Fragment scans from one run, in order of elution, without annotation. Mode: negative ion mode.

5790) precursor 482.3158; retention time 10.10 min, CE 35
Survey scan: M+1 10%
Peak m/z	Abundance
482.3152	459
285.2704	1000
284.2674	847
283.2639	605
255.2328	71
214.0481	35
198.0422	50
197.0412	49
196.0376	141
152.9956	72
142.0156	25
140.0116	98
96.9597	64
89.0239	26
87.0084	59
78.9587	230

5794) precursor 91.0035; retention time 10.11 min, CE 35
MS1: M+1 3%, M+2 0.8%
Peak m/z	Abundance
75.4131	974
71.6073	749
61.8209	1000
51.7460	740

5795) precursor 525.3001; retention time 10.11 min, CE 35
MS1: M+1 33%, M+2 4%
Peak m/z	Abundance
130.9439	645
100.9333	1000

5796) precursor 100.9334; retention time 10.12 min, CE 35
Peak m/z	Abundance
100.9333	1000
83.9306	373
82.0498	105
56.9913	113

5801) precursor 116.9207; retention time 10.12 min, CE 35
Peak m/z	Abundance
100.9257	67
99.9255	1000
73.0292	54

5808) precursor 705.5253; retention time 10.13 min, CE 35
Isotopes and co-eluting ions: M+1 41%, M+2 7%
Peak m/z	Abundance
316.2968	20
311.1897	30
311.1684	1000
183.0118	24
150.0128	20
150.0040	24
149.9949	34
149.9859	31
149.9766	25
149.9680	24
131.8315	26
130.9439	30
100.9333	73

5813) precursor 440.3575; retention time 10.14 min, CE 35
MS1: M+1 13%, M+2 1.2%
Peak m/z	Abundance
373.1207	132
311.1693	1000
261.1572	122
183.0120	163
61.9880	117

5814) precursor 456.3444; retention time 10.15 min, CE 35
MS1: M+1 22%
Peak m/z	Abundance
173.5400	76
61.9881	1000

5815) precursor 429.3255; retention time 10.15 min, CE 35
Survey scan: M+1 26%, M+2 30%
Peak m/z	Abundance
288.3338	94
281.9977	100
263.6642	96
188.7352	88
184.8274	135
173.5520	165
173.5439	1000
173.5334	938
148.7180	117
115.8106	89
84.3668	118
81.2157	107
77.2023	98
64.3153	111

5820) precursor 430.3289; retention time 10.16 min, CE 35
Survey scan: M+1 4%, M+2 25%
Peak m/z	Abundance
400.0706	1000
235.0868	921
205.9822	862
86.9600	888
82.0331	937
53.9695	922

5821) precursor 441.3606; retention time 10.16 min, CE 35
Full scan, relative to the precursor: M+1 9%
Peak m/z	Abundance
439.7771	386
395.0682	404
314.3401	329
284.0054	351
217.8303	392
215.9357	380
167.0668	344
136.0355	390
108.0985	371
96.9598	1000
96.1094	351
94.9668	354
88.8796	311
86.0647	394

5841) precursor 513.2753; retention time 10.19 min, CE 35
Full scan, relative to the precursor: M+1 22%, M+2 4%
Peak m/z	Abundance
513.2746	896
449.3033	224
419.2929	260
349.2509	86
333.2571	58
330.9231	24
197.0216	69
181.0267	36
167.0114	26
139.0480	29
102.9759	23
91.0165	23
80.9744	751
78.9587	1000
68.0130	24
63.9786	22
62.9638	893
57.0302	25

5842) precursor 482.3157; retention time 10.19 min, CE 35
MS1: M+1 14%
Peak m/z	Abundance
482.3150	416
285.2704	1000
284.2675	809
283.2640	780
255.2328	196
197.0414	90
196.0379	169
152.9956	164
150.0010	42
149.9910	70
149.9825	66
149.9738	57
149.9650	53
140.0114	104
96.9598	142
87.0705	40
80.9630	41
78.9587	231

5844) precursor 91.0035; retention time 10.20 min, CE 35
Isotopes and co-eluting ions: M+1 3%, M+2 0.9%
Peak m/z	Abundance
87.6076	1000
86.7066	946
64.7004	867
59.6534	960
52.2575	923
51.6795	889
51.6128	940

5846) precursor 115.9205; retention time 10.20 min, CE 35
Peak m/z	Abundance
115.9204	788
99.9255	1000
83.9305	34

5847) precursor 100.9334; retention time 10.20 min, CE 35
Peak m/z	Abundance
100.9333	1000
95.1279	115
83.9306	345

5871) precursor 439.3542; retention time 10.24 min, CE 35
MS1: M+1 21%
Peak m/z	Abundance
427.9578	1000
311.8785	707
298.0156	816
280.8574	759
206.9868	725
97.0787	651

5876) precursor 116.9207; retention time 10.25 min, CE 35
Peak m/z	Abundance
100.9257	37
99.9255	1000
73.0291	49

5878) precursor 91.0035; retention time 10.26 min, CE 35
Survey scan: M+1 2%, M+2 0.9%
Peak m/z	Abundance
86.8808	778
61.5142	806
59.0589	768
57.2980	839
55.2558	842
54.5413	1000
54.4109	779

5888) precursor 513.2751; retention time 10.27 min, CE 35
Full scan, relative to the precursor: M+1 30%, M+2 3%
Peak m/z	Abundance
513.2747	927
449.3034	201
419.2931	251
379.1750	24
358.2386	25
349.2516	91
333.2571	36
242.9834	25
212.1680	28
197.0218	102
187.7790	29
181.0275	27
167.0111	72
163.0160	26
80.9744	752
78.9587	1000
62.9638	996
57.0302	33

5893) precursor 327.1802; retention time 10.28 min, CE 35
Peak m/z	Abundance
327.1815	1000
299.2596	72
281.2485	57
281.2122	59
267.7623	47
186.0156	86
185.0165	111
185.0077	658
184.0152	128
183.9574	43
183.0117	229
158.9696	40
150.0078	40
149.9992	74
149.9909	74
149.9822	77
149.9726	69
149.9642	50

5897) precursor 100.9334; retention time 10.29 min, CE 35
Peak m/z	Abundance
100.9333	1000
83.9305	333
81.9577	115

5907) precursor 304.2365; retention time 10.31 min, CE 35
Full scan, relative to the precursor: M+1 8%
Peak m/z	Abundance
304.2371	1000
248.7868	370
181.7856	431
174.9559	785
146.9608	725
132.0432	359
75.0554	392

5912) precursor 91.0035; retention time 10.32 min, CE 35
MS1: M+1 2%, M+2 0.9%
Peak m/z	Abundance
77.6575	1000
77.0721	994
64.4676	935
59.6144	943
59.5978	955
56.6942	987

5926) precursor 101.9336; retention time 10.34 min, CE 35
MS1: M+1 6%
Peak m/z	Abundance
83.9305	1000
79.9616	901
66.9448	688

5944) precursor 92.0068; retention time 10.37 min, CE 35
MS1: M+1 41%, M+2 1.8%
Peak m/z	Abundance
77.2363	1000
74.7939	859
66.8816	753
64.5997	733
60.1397	890

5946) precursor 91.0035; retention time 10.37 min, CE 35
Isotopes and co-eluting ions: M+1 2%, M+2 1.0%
Peak m/z	Abundance
82.6003	1000
78.1657	921
63.9287	942
56.6724	955

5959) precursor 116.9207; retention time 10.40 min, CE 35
Peak m/z	Abundance
100.9256	54
99.9255	1000
89.0240	24
73.0292	60

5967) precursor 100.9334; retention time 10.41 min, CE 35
Peak m/z	Abundance
100.9333	1000
86.5218	167
83.9307	475
78.6869	115

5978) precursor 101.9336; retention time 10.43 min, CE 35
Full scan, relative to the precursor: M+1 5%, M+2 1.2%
Peak m/z	Abundance
93.5644	1000
67.2532	935
64.9109	964

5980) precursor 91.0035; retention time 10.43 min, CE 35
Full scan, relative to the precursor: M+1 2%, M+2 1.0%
Peak m/z	Abundance
72.3926	968
65.3921	991
63.0333	1000
57.1302	929
54.9788	876
54.6041	894

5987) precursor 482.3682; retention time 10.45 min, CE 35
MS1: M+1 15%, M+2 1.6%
Peak m/z	Abundance
436.3626	1000
435.3596	189
396.7343	82
390.3577	141
285.2705	337
284.2675	200
283.2640	299
255.2328	688
243.9012	91
221.8524	86
152.9956	282
137.1002	85
121.8713	92
96.9598	333
78.9588	394

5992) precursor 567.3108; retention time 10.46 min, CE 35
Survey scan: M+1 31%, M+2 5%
Peak m/z	Abundance
130.9438	610
100.9333	1000

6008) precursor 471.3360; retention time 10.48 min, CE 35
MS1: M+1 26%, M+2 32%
Peak m/z	Abundance
440.3837	92
313.2148	71
312.7071	70
190.8555	70
96.9598	1000

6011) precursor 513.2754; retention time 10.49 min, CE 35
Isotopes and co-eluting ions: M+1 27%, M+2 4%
Peak m/z	Abundance
513.2745	773
453.2813	493
452.2785	123
449.3028	188
419.2932	192
349.2509	67
228.2048	849
227.2014	757
224.0687	95
197.0217	71
181.0269	29
168.0431	31
167.0115	36
152.9955	40
80.9744	510
78.9587	1000
62.9638	730

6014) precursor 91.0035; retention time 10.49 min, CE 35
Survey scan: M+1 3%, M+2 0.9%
Peak m/z	Abundance
89.1121	802
80.5753	871
58.8801	820
56.2947	964
56.1315	1000

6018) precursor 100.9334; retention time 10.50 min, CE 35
Peak m/z	Abundance
100.9333	1000
83.9306	400
83.1191	131

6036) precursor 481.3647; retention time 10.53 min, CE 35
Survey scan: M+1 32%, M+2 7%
Peak m/z	Abundance
435.3582	65
422.2661	63
397.7282	51
384.6548	52
360.1625	53
287.7886	55
284.2676	1000
283.2640	659
253.2167	116
197.0413	54
196.1736	48
196.0378	123
172.1632	55
152.9955	109
140.0120	53
96.9597	693
82.9581	52
78.9587	258

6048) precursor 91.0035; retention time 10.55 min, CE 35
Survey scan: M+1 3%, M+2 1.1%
Peak m/z	Abundance
74.0035	821
72.8935	1000
53.9069	789

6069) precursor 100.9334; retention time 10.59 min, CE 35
Peak m/z	Abundance
100.9333	1000
90.0077	103
83.9306	346

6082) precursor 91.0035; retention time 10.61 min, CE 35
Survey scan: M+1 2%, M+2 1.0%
Peak m/z	Abundance
82.1884	772
75.0882	901
60.9780	801
59.5570	788
59.1590	1000
56.6686	733

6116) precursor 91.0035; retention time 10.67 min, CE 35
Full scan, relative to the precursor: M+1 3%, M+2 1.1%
Peak m/z	Abundance
80.8485	915
70.6353	807
65.7613	784
60.1389	901
59.1038	840
54.6238	1000
53.1520	744

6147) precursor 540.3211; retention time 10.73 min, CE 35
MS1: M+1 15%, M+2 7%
Peak m/z	Abundance
480.3000	705
479.2972	164
478.2918	47
353.9266	23
333.9884	22
255.2218	702
254.2206	1000
253.2171	942
242.0795	41
226.0746	37
225.0729	87
224.0688	115
168.0428	48
152.9953	57
96.8684	22
80.8694	21
78.9587	222

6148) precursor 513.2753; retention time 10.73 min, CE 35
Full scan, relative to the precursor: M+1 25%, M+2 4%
Peak m/z	Abundance
513.2750	1000
449.3044	158
419.2923	221
358.1722	25
349.2512	99
242.9833	29
197.0220	85
181.0275	27
167.0116	43
150.0029	29
149.9954	41
149.9865	60
149.9783	46
149.9699	36
80.9744	730
78.9588	979
62.9638	861
57.0302	36

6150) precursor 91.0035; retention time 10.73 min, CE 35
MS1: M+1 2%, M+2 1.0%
Peak m/z	Abundance
73.0161	1000
61.8118	953
55.9637	963
52.0601	968

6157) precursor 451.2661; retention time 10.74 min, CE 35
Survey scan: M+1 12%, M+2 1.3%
Peak m/z	Abundance
451.2653	266
283.2639	111
254.2205	1000
253.2171	596
214.0485	25
197.0410	26
196.0377	135
152.9955	21
140.0115	78
78.9587	176

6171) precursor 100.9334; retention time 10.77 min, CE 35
Peak m/z	Abundance
100.9333	1000
83.9306	354

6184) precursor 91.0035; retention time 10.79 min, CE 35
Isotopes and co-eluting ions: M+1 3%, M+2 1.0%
Peak m/z	Abundance
84.4420	890
77.8924	930
68.5452	939
67.9526	1000
64.5003	937
64.3150	867
60.3375	881

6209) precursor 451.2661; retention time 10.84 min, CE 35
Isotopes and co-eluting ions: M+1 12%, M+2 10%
Peak m/z	Abundance
451.2650	207
388.3946	71
376.7423	76
283.2642	1000
255.2332	116
254.2204	722
253.2176	455
196.0374	156
167.0108	103
144.8931	68
140.0114	82
110.9846	96
96.1283	60
78.9587	352
62.9640	80

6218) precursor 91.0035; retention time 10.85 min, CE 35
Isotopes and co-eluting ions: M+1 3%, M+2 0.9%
Peak m/z	Abundance
84.2274	864
84.0406	1000
82.2004	767
79.2332	806
75.5044	750
69.4830	771
68.7515	797
65.8415	930
58.0554	765
52.6739	818
51.9556	875
51.7685	845

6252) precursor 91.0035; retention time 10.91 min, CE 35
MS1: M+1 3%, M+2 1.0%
Peak m/z	Abundance
80.7732	885
75.7977	924
61.5165	1000
58.0681	752

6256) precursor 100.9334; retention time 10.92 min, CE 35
Peak m/z	Abundance
100.9333	1000
93.8804	267
85.0091	236
83.9307	519
50.0744	268

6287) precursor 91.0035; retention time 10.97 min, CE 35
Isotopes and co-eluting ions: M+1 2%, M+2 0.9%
Peak m/z	Abundance
88.0755	833
71.9805	928
65.9273	754
57.0748	1000

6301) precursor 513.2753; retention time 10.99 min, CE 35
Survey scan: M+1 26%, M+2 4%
Peak m/z	Abundance
513.2750	822
510.6600	23
449.3029	181
419.2929	233
349.2507	70
333.2568	38
242.9826	32
197.0219	76
181.0270	34
167.0113	49
150.0018	31
149.9943	43
149.9865	57
149.9702	42
80.9744	670
78.9587	1000
62.9638	815
57.0302	24

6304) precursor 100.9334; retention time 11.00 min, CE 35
Peak m/z	Abundance
100.9334	1000
83.9306	430

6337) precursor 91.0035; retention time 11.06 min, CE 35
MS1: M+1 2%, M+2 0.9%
Peak m/z	Abundance
69.2773	1000
57.9532	899
55.5369	986

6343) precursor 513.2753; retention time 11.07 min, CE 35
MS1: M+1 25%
Peak m/z	Abundance
513.2746	802
449.3038	167
447.0489	30
419.2933	272
403.0921	28
349.2509	59
336.3707	27
333.2567	38
253.8524	26
197.0218	100
181.0271	30
175.9756	24
167.0112	55
80.9744	670
78.9587	968
62.9638	1000
61.9880	32
57.0302	23

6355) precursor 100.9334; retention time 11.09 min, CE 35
Peak m/z	Abundance
100.9333	1000
83.9306	567
75.0948	227
73.6589	275
68.4979	224
61.8243	245

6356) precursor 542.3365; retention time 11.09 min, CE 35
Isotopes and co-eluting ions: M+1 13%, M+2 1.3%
Peak m/z	Abundance
482.3151	786
481.3126	251
480.3092	88
257.2390	692
256.2361	1000
255.2328	902
242.0797	23
226.0735	39
225.0726	61
224.0690	104
168.0428	34
152.9955	37
78.9587	127

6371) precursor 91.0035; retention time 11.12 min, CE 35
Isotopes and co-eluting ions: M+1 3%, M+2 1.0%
Peak m/z	Abundance
86.0304	951
83.6808	1000
80.6010	934
77.2525	990
56.5374	932

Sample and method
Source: Homo sapiens
Instrument: Thermo Fusion Tribrid Orbitrap
Sample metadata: clinical group: ulcerative colitis; material: colon biopsy; treatment: before FMT-AID; factor: Pre-FMT; chromatography: Reversed phase; ACQUITY UPLC CSH C18 (100 x 1 mm, 1.7 um); sample source: Biopsy
Data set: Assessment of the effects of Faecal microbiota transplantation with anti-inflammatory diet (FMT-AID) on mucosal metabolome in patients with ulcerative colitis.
